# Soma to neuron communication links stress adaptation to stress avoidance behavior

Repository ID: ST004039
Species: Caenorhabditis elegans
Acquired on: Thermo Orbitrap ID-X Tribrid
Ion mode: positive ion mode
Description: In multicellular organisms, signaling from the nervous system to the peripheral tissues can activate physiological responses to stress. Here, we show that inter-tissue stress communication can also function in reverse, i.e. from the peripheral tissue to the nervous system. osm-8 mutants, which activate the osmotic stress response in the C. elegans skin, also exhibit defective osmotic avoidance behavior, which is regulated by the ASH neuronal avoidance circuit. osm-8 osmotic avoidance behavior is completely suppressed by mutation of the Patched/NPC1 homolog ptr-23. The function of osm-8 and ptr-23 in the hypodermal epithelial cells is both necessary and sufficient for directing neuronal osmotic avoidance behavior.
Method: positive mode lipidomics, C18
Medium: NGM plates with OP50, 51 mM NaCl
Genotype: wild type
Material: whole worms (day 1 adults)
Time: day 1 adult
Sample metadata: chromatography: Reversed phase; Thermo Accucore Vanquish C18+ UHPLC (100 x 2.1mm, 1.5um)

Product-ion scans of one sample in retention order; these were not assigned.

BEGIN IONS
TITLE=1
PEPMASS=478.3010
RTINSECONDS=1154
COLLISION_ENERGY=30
88.1119 100
END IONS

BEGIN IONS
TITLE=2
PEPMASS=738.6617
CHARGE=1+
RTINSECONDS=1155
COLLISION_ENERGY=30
79.9255 44
81.0704 55
88.1121 100
123.1172 79
320.0236 46
339.2886 66
440.3780 60
478.3941 70
479.4076 62
563.4941 84
635.5569 44
END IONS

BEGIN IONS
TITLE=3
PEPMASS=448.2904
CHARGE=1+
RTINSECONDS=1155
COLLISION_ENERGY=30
74.9453 11
88.1119 100
113.1009 10
201.2381 11
END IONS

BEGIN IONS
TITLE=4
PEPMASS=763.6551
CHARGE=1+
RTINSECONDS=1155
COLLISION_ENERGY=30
102.1277 100
107.0222 14
187.8690 14
283.2744 13
341.0687 13
END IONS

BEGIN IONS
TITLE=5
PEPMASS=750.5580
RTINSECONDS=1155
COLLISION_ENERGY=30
88.1119 100
89.1158 3
95.0855 3
109.1009 4
115.9867 3
520.4459 3
END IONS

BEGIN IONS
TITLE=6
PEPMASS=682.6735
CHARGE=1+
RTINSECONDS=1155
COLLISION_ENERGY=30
88.1117 52
109.1013 33
190.8400 34
250.2516 48
311.2952 100
477.4293 39
664.6556 83
END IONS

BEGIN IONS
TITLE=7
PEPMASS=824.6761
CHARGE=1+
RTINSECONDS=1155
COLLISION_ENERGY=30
95.0856 100
107.0855 33
109.1011 47
119.0859 37
121.1009 67
135.1171 47
161.1336 48
163.1463 27
184.0739 55
314.0858 31
505.4269 94
535.4713 38
595.4692 41
789.4891 34
END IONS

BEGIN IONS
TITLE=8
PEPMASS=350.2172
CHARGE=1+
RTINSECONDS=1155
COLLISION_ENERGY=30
84.0839 100
312.4573 99
END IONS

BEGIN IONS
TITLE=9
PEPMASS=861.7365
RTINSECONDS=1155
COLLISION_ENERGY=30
91.0544 42
93.0700 54
95.0856 84
105.0698 37
107.0854 37
109.1016 77
117.0694 32
119.0857 37
121.1014 47
131.0853 43
133.1015 41
135.1173 47
147.1175 50
149.1327 35
173.1328 31
184.0738 100
201.1631 48
277.2155 49
543.4412 69
575.4909 25
576.4907 34
619.4676 28
END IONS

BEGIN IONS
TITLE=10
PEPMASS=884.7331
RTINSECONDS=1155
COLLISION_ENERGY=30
95.0857 95
768.7938 44
884.7368 100
END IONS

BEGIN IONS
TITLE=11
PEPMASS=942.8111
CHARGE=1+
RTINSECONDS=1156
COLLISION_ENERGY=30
104.8543 31
119.0853 27
133.1013 32
191.8342 28
641.4570 100
665.4517 68
703.5549 31
END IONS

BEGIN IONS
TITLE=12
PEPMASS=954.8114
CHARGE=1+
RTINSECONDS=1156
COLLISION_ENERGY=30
131.0854 91
156.8600 88
406.7110 87
516.1245 100
END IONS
